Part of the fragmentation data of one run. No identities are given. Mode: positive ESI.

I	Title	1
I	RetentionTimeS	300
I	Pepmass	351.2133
Product m/z	Height
351.2098	100
349.2003	25
238.0788	13
330.1255	12
183.0949	11
306.2455	11
276.1959	11
125.1278	10
333.2768	9
215.0414	9
263.1059	9
195.0951	9
311.1220	8
332.2063	8
207.0881	7
99.0818	7
313.0659	7
163.0610	6
334.1924	6
349.0960	6
349.1480	6
157.0820	5
259.0688	5
306.0723	5
349.3985	3
134.8587	3

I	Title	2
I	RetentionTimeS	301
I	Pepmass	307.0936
Product m/z	Height
305.1621	100
291.1929	72
105.0265	70
305.2548	59
229.1749	57
181.1160	46
211.0573	45
248.1665	45
269.0279	45
289.1625	45
247.1803	42
275.1187	40
249.0799	38
266.1405	37
271.1692	37
197.1140	33
305.2862	33
231.1673	32
217.0603	28
288.2026	28
167.0819	28
247.1087	28
182.8940	27
139.0732	24
261.1793	16
247.1375	13
221.0704	10
207.9129	9

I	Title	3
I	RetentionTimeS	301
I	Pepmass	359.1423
Product m/z	Height
359.1371	100
163.0703	92
147.0438	43
357.1599	30
163.0361	29
317.0737	28
304.1960	23
177.1315	21
179.0035	20
245.0491	20
182.1162	20
164.0736	19
308.1072	19
341.2815	18
150.0626	18
247.1655	18
205.0947	18
99.0421	17
157.0750	17
229.1315	17
237.1074	17
168.1095	17
180.0747	17
325.2166	17
81.0726	16
341.1850	15
177.1493	15
213.1622	15

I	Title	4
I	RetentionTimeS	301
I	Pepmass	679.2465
Product m/z	Height
365.1322	100
337.1023	48
366.1353	17
338.1096	13
365.0642	4
367.1600	3
677.4191	3
363.1837	3
367.1410	2
366.0711	2
365.1916	2
335.1882	2

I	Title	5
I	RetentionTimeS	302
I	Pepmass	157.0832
Product m/z	Height
157.0817	100
97.0664	12

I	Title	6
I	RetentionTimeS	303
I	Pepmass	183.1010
Product m/z	Height
165.0854	100
177.9772	56
167.0414	45
162.0104	44
166.0783	43
164.0634	34
141.9635	32
159.9614	32

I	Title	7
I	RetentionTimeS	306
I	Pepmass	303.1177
Product m/z	Height
303.1147	100
292.1461	12
125.0942	11
95.0743	11
149.0788	10
234.0746	10
280.2200	9
301.1717	7
249.2090	5
233.1490	5
301.2543	5
247.0834	5
277.1979	4
197.0165	3

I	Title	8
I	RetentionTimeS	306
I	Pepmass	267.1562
Product m/z	Height
267.1530	100
249.1381	18
250.1537	17
93.0733	16
180.9114	10
263.0407	10
231.0170	9
245.0428	9
139.0757	8
265.2490	8
251.1364	7
251.2038	7
251.1690	5

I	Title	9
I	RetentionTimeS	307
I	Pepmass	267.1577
Product m/z	Height
267.1590	100
251.1533	16
137.0593	14
213.0951	13
181.1256	11
109.0646	10
231.1256	8
247.2338	6
249.1540	6

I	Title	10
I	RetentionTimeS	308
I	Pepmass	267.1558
Product m/z	Height
267.1570	100
251.1684	13
249.1568	12
150.0876	11
251.1970	10
265.1697	9
168.1079	8
262.9808	8
190.1186	8
226.1752	8
159.1231	7
265.1342	7
125.0859	7
265.2519	5
150.0578	5

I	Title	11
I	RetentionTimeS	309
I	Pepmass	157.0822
Product m/z	Height
157.0848	100
101.0154	27

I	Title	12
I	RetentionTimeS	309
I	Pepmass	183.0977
Product m/z	Height
183.0982	100
165.0928	23
139.1006	22
141.9550	21
159.9639	17
97.9602	14
167.0965	12
165.0739	10
156.1352	6

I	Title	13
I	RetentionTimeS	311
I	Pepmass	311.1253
Product m/z	Height
295.2267	100
311.1210	86
125.0925	17
309.2348	14
99.0763	14
309.1761	14
141.1176	12
165.0861	10
165.1154	10
259.1992	10
99.0364	9
292.2083	8
245.1646	7
167.0613	7
277.1747	7
97.1045	7
217.0590	7
257.0938	7
161.0833	7
195.1324	7
293.0762	6
135.0792	6
107.0772	6
253.1400	6
246.1545	6
185.0935	6
255.1332	6
291.1885	6

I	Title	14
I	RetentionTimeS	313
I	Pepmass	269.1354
Product m/z	Height
267.1180	100
249.1007	50
173.0701	38
252.1226	38
209.1590	36
267.1418	35
97.0904	34
149.0481	33
251.1975	29
267.0716	29
205.1732	26
139.1482	23
163.1118	20
252.1692	13

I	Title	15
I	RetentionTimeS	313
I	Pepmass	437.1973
Product m/z	Height
437.1956	100
435.2694	73
279.1579	36
296.1671	30
93.0739	27
281.2748	27
135.0389	25
249.1118	25
179.0716	24
297.2463	22
210.0694	22
353.1648	21
355.2279	21
435.2074	21
281.1826	21
434.9818	20
239.1590	20
377.1448	20
275.1103	19
421.2766	19
245.0639	19
331.2227	17
191.1488	17
287.1065	16
401.2113	16
237.0732	15
213.0763	14
280.9722	14

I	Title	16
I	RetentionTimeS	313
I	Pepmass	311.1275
Product m/z	Height
295.2280	100
291.1938	51
292.1982	26
275.1972	19
183.0904	18
113.0965	16
262.1452	15
295.1688	14
277.2235	12
165.1263	12
153.0936	12
249.1929	12
247.1291	12
173.1093	11
83.0484	10
157.1277	10
186.1197	10
309.2072	10
223.1480	10
224.0970	10
137.0916	9
96.9836	9
127.0844	9
167.1425	9
205.0558	9
277.1917	8
256.2522	8
127.1053	8

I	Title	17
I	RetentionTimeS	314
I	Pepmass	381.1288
Product m/z	Height
381.1242	100
379.2277	8
379.1662	6
301.2037	5
337.2162	5
343.2631	5
327.2113	4
249.1535	4
363.1926	4
125.0971	4
196.0087	4
109.1014	4
379.2792	4
361.2501	4
194.9954	3
295.0845	3
269.0921	3
361.2138	3
297.1330	3
334.2105	3
363.2238	2
259.1691	2
379.0837	2
243.0965	2
348.1655	2
365.2414	2
307.1079	2
128.0749	2

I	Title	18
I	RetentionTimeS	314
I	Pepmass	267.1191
Product m/z	Height
217.0539	100
133.1051	99
251.1114	87
157.0187	85
265.0717	85
187.0712	81
247.1911	66
167.0258	61
265.1283	61
133.0909	59
207.0996	59
127.0976	55
184.1384	55
188.1193	50
248.7848	44
162.1379	41
203.1757	39
229.0516	26
255.1236	25
205.1972	20
221.1289	19

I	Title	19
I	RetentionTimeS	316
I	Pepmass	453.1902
Product m/z	Height
453.1873	100
311.2615	15
311.2285	14
451.2589	8
251.1604	6
111.1184	6
163.1188	5
213.1179	5
195.1373	5
105.0265	5
371.1804	5
419.2660	5
97.0823	4
451.2209	4
97.0317	4
173.0900	4
265.1517	4
427.9874	4
209.1401	4
246.1104	4
271.1579	4
289.1237	4
295.2173	4
166.1188	4
351.1876	4
205.1518	4
407.1040	4
437.2997	4

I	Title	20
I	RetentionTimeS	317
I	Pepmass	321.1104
Product m/z	Height
321.1138	100
319.1604	18
319.2939	15
319.2082	10
275.0649	10
279.1512	8
111.0475	8
180.0921	8
167.1032	7
223.1302	7
249.2219	7
173.0781	7
301.1985	7
261.1485	6
229.1501	6
261.0300	6
233.1253	5
194.0950	5
263.0279	5
271.0519	5
249.1407	4
266.1696	2

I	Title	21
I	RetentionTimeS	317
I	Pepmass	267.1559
Product m/z	Height
267.1536	100
245.0604	15
218.1317	14
183.1432	13
249.0436	13
195.1405	12
217.0639	11
251.1321	11
265.0735	11
231.1983	10
265.1746	10
223.1248	9
251.1679	9
251.2057	9
250.1362	8
232.0479	7
219.8031	4

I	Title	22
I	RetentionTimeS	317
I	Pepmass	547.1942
Product m/z	Height
337.1040	100
233.0768	24
338.1133	15
545.3394	11
335.2116	6
336.2157	5
545.2748	4
467.3099	4
307.1496	4
337.2404	4
245.1383	4
339.0817	3
531.2978	3
322.1796	3
137.0436	3
163.0690	3
217.1366	3
234.0850	3
251.1332	3
299.1684	3
385.2219	3
393.3316	3
183.0949	2
211.0585	2
233.0206	2
425.2420	2
381.1727	2
433.1760	2

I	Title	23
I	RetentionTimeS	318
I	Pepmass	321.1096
Product m/z	Height
319.2992	100
199.1285	21
284.2875	20
319.2298	19
99.1170	18
301.2937	18
179.0638	17
141.0810	16
152.1214	14
93.0658	14
235.9969	13
296.9692	12
304.1988	11
283.2921	10
253.2676	10
248.1690	10
265.2454	8
319.1833	8
227.0377	4
257.0735	4

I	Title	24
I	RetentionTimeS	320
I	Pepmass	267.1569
Product m/z	Height
267.1545	100
249.1248	13
251.1811	11
191.0552	11
251.2088	11
114.0375	9
265.1321	9
265.1813	7
249.1952	7
203.1445	6

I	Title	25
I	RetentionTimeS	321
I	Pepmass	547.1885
Product m/z	Height
337.1014	100
338.1058	33
233.0771	21
545.3392	10
337.0090	4
338.0624	4
261.1031	3
337.2015	3
337.1595	3
527.3196	2
99.0876	2
185.1032	2
181.1125	2
335.2148	2

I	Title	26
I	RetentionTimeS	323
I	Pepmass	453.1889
Product m/z	Height
149.0574	100
123.0777	37
419.3002	34
277.2193	33
321.1744	33
201.0957	30
142.0758	29
415.0302	29
300.2050	28
333.2463	28
137.0616	28
417.3245	27
451.3231	27
246.1428	27
263.0784	26
123.1178	25
416.2374	23
451.2961	23
437.2558	23
332.9885	22
341.2094	22
451.3636	22
271.1205	21
366.2542	20
250.1856	19
285.1013	19
295.0652	19
436.2680	18

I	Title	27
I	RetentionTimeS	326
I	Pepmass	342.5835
Product m/z	Height
105.0336	100
283.0287	70
149.0580	56
163.0744	55
238.9925	13
149.0365	12
106.0356	12
265.0231	11
200.9821	10
212.9817	9
150.0683	9
305.2064	6
164.0827	6
324.2297	6
162.9557	6
282.9747	5
210.9876	5
97.1029	5
281.0349	5
227.1460	4
215.0002	4
269.0931	4
240.0055	4
109.1043	4
125.0946	4
189.0917	4
230.9917	4
226.9820	4

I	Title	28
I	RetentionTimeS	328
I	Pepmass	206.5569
Product m/z	Height
105.0348	100
179.0001	43
197.0216	29
165.1101	22
163.1182	16

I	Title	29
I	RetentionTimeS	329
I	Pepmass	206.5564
Product m/z	Height
105.0327	100
194.9699	18
123.1082	17
126.1292	17
200.9632	15
176.9947	13
126.9896	9
197.0052	7

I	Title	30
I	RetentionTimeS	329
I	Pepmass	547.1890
Product m/z	Height
337.1038	100
233.0793	22
338.1060	19
339.1068	5
545.3475	4
189.1552	3
291.0793	3
267.1976	3
211.1229	2
234.0794	2
421.2647	2

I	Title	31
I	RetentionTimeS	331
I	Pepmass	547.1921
Product m/z	Height
337.1025	100
233.0754	28
338.1028	27
545.1863	9
339.1022	8
545.3058	5
545.3502	5
545.1514	4
225.0974	3
149.0589	3
261.1101	3
544.3752	2
337.2091	2
335.1796	2
139.0432	2
336.9763	2
277.1756	2
293.1463	2
193.0622	2
268.1483	2

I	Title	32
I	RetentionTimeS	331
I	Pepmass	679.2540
Product m/z	Height
365.1335	100
337.1032	70
366.1388	25
338.1024	12
367.1360	4
363.1175	4
367.2477	2

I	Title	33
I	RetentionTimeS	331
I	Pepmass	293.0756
Product m/z	Height
293.0791	100
149.0602	7
277.2169	7
264.1948	6
165.1272	4
165.2089	4
291.1731	4
149.0412	4
267.0591	4
277.1899	3
248.2404	3
291.1161	3
203.0660	3
189.0884	3
288.1259	3
261.0820	3
197.0138	2
105.0275	2
207.0980	1

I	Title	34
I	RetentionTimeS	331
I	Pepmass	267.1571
Product m/z	Height
197.0149	100
225.0401	100
233.1708	100
149.1312	92
239.1227	88
220.0900	82
155.0000	65
251.1769	24

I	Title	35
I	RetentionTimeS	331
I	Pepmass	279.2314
Product m/z	Height
193.1586	100
149.1356	93
221.1906	79
133.0572	76
185.1179	73
255.1313	69
137.1339	68
263.2024	68
233.1205	63
203.1839	58
133.0223	56
168.1771	52
163.1152	48
261.0886	46
261.1799	42
175.1524	36
257.8182	32
253.2526	23
97.1033	20
277.1961	13

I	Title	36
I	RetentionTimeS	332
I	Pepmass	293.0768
Product m/z	Height
293.0761	100
149.0577	9
277.2130	6
123.1137	6
196.0635	5
201.9673	5
109.0561	5
163.1119	4
275.1282	4
169.1162	4
152.1373	4
207.1896	4
200.1491	4
191.1858	4
223.1336	4
258.0750	4
115.0356	4
193.1068	3
187.1076	3
121.0592	3
259.1798	3
267.0696	3

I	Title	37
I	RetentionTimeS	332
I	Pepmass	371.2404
Product m/z	Height
149.0567	100
227.1188	79
125.0988	72
189.0995	71
369.2470	62
107.0846	55
97.1011	45
353.2038	45
175.1015	44
227.0621	44
160.9885	40
333.2123	40
182.1562	38
171.0614	38
243.0915	36
171.1088	35
219.1905	35
253.1111	35
245.2111	34
207.0940	33
263.0698	33
308.2440	32
195.0974	31
336.2559	31
173.1127	30
183.0705	29
205.0702	28
233.1764	27

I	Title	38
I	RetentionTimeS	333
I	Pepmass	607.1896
Product m/z	Height
337.0974	100
338.1040	23
337.2412	14
339.2237	10
293.2013	8
366.1165	7
366.1377	6
209.1222	6
292.1828	5
339.1023	5
291.1860	5
336.9978	5
365.1222	5
383.1977	5
309.1649	5
253.2144	5
479.2876	5
149.0532	5
295.2278	5
365.1487	4
425.3239	4
253.1885	4
274.6953	4
351.0256	4
285.2011	4
605.2891	4
111.1150	4
315.1997	4

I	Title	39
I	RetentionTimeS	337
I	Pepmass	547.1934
Product m/z	Height
337.1046	100
338.1029	22
233.0756	14
545.1781	6
545.3300	5
337.2419	4
337.0060	3
295.2290	3
338.0306	3
336.9803	3
295.1882	2
545.2295	2

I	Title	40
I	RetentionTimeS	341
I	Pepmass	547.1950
Product m/z	Height
337.1011	100
233.0792	24
338.1037	19
545.3452	14
335.1726	7
545.1853	5
261.1008	5
545.2676	5
319.2166	4
335.2321	4
544.3478	4
505.6659	3
234.0856	3
247.0858	3
477.3517	3
529.2661	3
125.0903	2
229.1483	2
255.2053	2
281.0634	2
339.0556	2
442.2892	2
427.2235	2
236.0121	2
494.2484	2
267.1537	2
231.0815	2
243.2075	2

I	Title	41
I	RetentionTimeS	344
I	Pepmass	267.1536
Product m/z	Height
267.1547	100
251.1950	27
165.1244	11
98.9794	9
97.0683	9
247.2441	8
153.1314	8
221.0775	8
113.0988	7
233.1827	7
230.2043	6
249.1801	6
197.0106	5
265.2581	5
251.1285	4
223.1010	4
247.0924	3
231.2035	3

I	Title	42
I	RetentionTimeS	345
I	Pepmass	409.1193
Product m/z	Height
409.1225	100
189.1087	14
217.2026	9
407.1806	8
148.9986	7
341.2063	7
351.1202	7
295.2250	7
209.0532	7
321.2076	6
110.0561	6
269.0782	6
389.2251	6
198.1248	6
199.1518	6
407.2311	5
407.2530	5
355.2708	5
407.3299	5
373.2335	5
371.2478	5
389.3089	5
229.1330	5
371.1742	5
407.2816	5
319.1940	4
393.3562	4
407.1488	4

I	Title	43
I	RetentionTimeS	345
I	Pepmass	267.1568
Product m/z	Height
267.1571	100
251.1961	20
205.2016	11
145.0841	11
249.1708	11
155.0030	11
99.0787	10
135.1091	9
109.1035	9
203.0626	8
141.1265	7
97.0956	7
249.1374	7
231.1196	6
151.0513	6
203.1092	6
245.0008	5
163.1402	5
231.2044	5
239.0861	4
251.1525	3

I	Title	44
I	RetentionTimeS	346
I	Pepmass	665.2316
Product m/z	Height
337.1068	100
351.1189	86
663.4222	34
352.1136	26
338.1105	15
351.2090	9
338.0789	8
337.0186	7
365.1238	6
339.1021	6
182.0695	6
353.2024	6
345.1771	6
174.0713	5
346.1904	5
183.1073	5
353.1229	5
307.1361	5
485.3176	5
241.1851	5
225.0799	5
233.0801	4
333.2231	4
373.2675	4
505.2775	4
648.2687	4
485.3477	4
335.2190	4

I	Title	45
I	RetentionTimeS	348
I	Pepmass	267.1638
Product m/z	Height
98.9858	100
211.1101	41
155.0346	33
128.1148	30
212.1098	24
98.9709	22
211.0739	22
233.2016	22
227.2229	19
143.1007	18
249.2263	18
211.0445	17
211.1377	16
205.2007	16
212.0897	16
231.2045	14
259.8562	13
251.1703	6
170.9528	6
232.1514	5

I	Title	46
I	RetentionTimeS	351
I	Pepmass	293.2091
Product m/z	Height
93.0709	100
277.2056	87
277.2312	87
247.1775	67
291.2030	62
221.1511	55
237.1888	47
248.2060	47
249.2260	46
277.1244	45
217.1233	44
169.1267	42
275.2121	42
168.1157	39
198.1506	39
233.0777	39
273.1823	38
223.1142	37
233.1668	37
245.0828	37
215.1086	31
148.0699	30
276.1880	20
259.1826	12

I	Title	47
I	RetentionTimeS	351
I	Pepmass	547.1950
Product m/z	Height
337.1030	100
338.1107	22
261.1111	14
233.0749	12
339.1004	6
545.3439	5
545.1741	4
213.1127	4
175.0999	3
228.9193	3
335.1881	3
173.1378	2
511.3494	2
164.0875	2
335.2343	2
297.0190	2
231.1100	2
307.2228	2
487.2742	2
262.1178	2
299.2201	2
95.0524	2

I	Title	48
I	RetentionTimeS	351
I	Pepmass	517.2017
Product m/z	Height
233.0752	100
149.0610	79
179.0573	24
515.2339	22
515.2902	22
184.0768	21
230.1454	21
347.1528	20
363.2074	20
307.1133	20
243.1414	19
308.1210	18
273.9789	18
105.0141	17
371.1704	17
193.0683	16
213.1284	16
348.1696	15
515.3473	15
271.2123	15
459.2433	15
208.0984	14
458.2787	14
295.2279	13
314.2274	13
329.1924	13
373.1855	13
441.2617	13

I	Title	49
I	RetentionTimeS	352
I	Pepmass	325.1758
Product m/z	Height
213.0522	100
269.1203	35
156.9741	19
137.0007	13
99.0432	11
307.2652	11
183.0510	10
309.2036	9
149.0611	9
268.2713	8
265.2283	8
167.1415	8
263.2230	8
98.9460	7
289.2422	7
138.9803	7
193.1085	7
267.1874	7
181.0491	7
221.1913	7
199.1647	6
143.1046	6
179.0015	6
241.0890	6
140.9943	5
145.0941	5
323.2022	5
305.2628	5

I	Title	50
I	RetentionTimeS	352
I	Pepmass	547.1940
Product m/z	Height
337.1058	100
338.1136	28
233.0786	21
339.1168	7
261.1068	5
337.2112	5
298.1684	4
545.3886	4
255.2248	3
171.1075	3
467.0266	3
307.9299	3
545.3038	3
234.0829	3
320.2195	3
389.0214	3
353.2004	3
545.1400	3
307.1522	3
243.0976	3
338.0167	2
513.3624	2
544.3345	2
545.2603	2
545.3331	2
99.0156	2
253.2574	2
235.0884	2

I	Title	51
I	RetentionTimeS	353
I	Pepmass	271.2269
Product m/z	Height
225.2169	100
111.1219	96
83.0880	70
253.2330	65
217.1654	62
121.1001	60
183.1385	59
235.2085	56
151.1538	53
253.2194	52
175.1540	51
113.0882	49
153.1306	49
97.1086	48
234.1884	46
198.1466	45
158.1356	45
175.0950	45
210.0827	44
155.0980	42
173.1333	42
175.1230	42
109.1011	38
167.1024	37
255.1136	36
224.2113	32
207.2201	27
253.1822	25

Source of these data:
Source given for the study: environmental samples
Mass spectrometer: maXis
Study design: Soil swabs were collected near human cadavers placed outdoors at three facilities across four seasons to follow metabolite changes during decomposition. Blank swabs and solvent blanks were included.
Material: soil swab near human cadaver
Method: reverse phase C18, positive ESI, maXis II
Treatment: cadaver decomposition
Setting: temperate forest facility
Title: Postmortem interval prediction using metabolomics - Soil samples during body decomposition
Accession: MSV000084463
